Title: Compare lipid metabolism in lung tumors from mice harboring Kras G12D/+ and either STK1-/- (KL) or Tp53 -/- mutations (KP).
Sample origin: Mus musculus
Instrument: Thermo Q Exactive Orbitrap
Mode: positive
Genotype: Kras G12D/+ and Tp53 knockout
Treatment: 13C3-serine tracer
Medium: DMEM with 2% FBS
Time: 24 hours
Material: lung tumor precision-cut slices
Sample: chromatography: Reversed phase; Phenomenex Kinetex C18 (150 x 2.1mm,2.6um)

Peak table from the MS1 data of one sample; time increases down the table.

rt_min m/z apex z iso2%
11.06 1081.699 4.5e6 1 24
11.06 696.475 2.3e6 1 -
11.06 948.330 1.3e6 - -
11.06 949.700 1.2e6 1 -
11.06 1463.055 9.3e5 1 -
11.06 1609.061 9.2e5 1 -
11.06 1592.061 8.9e5 - -
11.06 1016.973 8.0e5 1 -
11.07 731.738 4.5e6 1 16
11.07 1470.023 9.1e5 1 -
11.07 1468.009 9.1e5 - -
11.07 1584.055 7.9e5 - -
11.07 562.527 7.3e5 - -
11.07 825.648 6.7e5 - -
11.08 748.548 5.6e6 1 8
11.08 1066.707 2.0e6 - -
11.08 613.271 1.7e6 1 -
11.08 1582.040 6.6e5 - -
11.08 772.548 2.2e6 1 -
11.08 613.596 1.4e6 - -
11.08 1674.091 9.9e5 1 71
11.08 776.551 8.6e5 - -
11.08 710.475 7.1e5 - -
11.09 1560.058 4.3e6 1 46
11.09 840.575 2.7e6 1 -
11.09 649.401 2.3e6 1 -
11.09 591.525 7.4e5 - -
11.09 972.734 6.7e5 - -
11.10 805.537 4.5e6 - -
11.10 802.538 4.1e6 1 17
11.10 1065.704 3.2e6 - -
11.10 823.548 2.7e6 1 16
11.10 793.548 2.0e6 - -
11.10 794.552 1.7e6 - -
11.10 761.532 1.5e6 - -
11.10 664.491 1.2e6 - -
11.10 536.277 1.2e6 - -
11.10 636.459 1.1e6 1 -
11.10 736.548 9.1e5 1 -
11.10 607.509 9.0e5 - -
11.10 1424.069 9.0e5 1 64
11.10 958.701 8.9e5 - -
11.10 635.540 8.6e5 - -
11.10 1611.076 6.9e5 - -
11.10 733.557 6.7e5 - -
11.11 589.519 7.1e6 - -
11.11 657.235 3.6e6 1 -
11.11 709.609 2.1e6 - -
11.11 817.579 1.4e6 - -
11.11 960.532 1.4e6 2 -
11.11 802.559 1.4e6 1 -
11.11 916.590 8.1e5 - -
11.11 776.580 8.0e5 - -
11.11 947.524 6.8e5 - -
11.12 769.549 4.8e6 1 13
11.12 778.559 2.2e6 1 -
11.12 799.549 1.7e6 - -
11.12 736.512 1.4e6 - -
11.12 520.509 7.0e5 - -
11.13 871.569 7.6e6 1 18
11.13 611.540 7.3e6 1 10
11.13 1033.734 6.3e6 1 20
11.13 612.592 3.9e6 - -
11.13 1229.773 3.1e6 1 32
11.13 723.540 2.7e6 1 -
11.13 786.528 2.7e6 - -
11.13 739.526 2.5e6 - -
11.13 512.277 2.2e6 - -
11.13 721.645 1.9e6 1 -
11.13 757.537 1.7e6 1 -
11.13 530.287 1.7e6 1 -
11.13 583.508 1.6e6 1 -
11.13 790.539 1.5e6 1 -
11.13 789.537 1.4e6 - -
11.13 1032.728 1.1e6 - -
11.13 639.535 9.9e5 - -
11.13 736.584 9.5e5 1 -
11.13 1015.724 8.1e5 1 -
11.13 718.528 7.7e5 - -
11.13 750.564 6.7e5 1 -
11.14 1024.678 6.5e6 1 23
11.14 716.522 6.0e6 - -
11.14 1472.041 2.7e6 1 38
11.14 813.538 1.6e6 - -
11.14 774.528 8.9e5 - -
11.14 888.595 8.3e5 1 -
11.15 1450.085 2.0e6 1 42
11.15 659.512 1.7e6 1 -
11.15 1006.667 7.0e5 1 -
11.15 1427.032 2.2e6 1 55
11.15 798.527 2.1e6 1 -
11.15 544.303 9.7e5 - -
11.15 660.495 7.6e5 - -
11.15 795.559 7.4e5 - -
11.15 828.575 6.9e5 - -
11.15 931.823 6.8e5 - -
11.16 679.448 4.3e6 1 12
11.16 726.504 4.1e6 - -
11.16 1586.073 2.0e6 1 62
11.16 814.541 7.6e5 - -
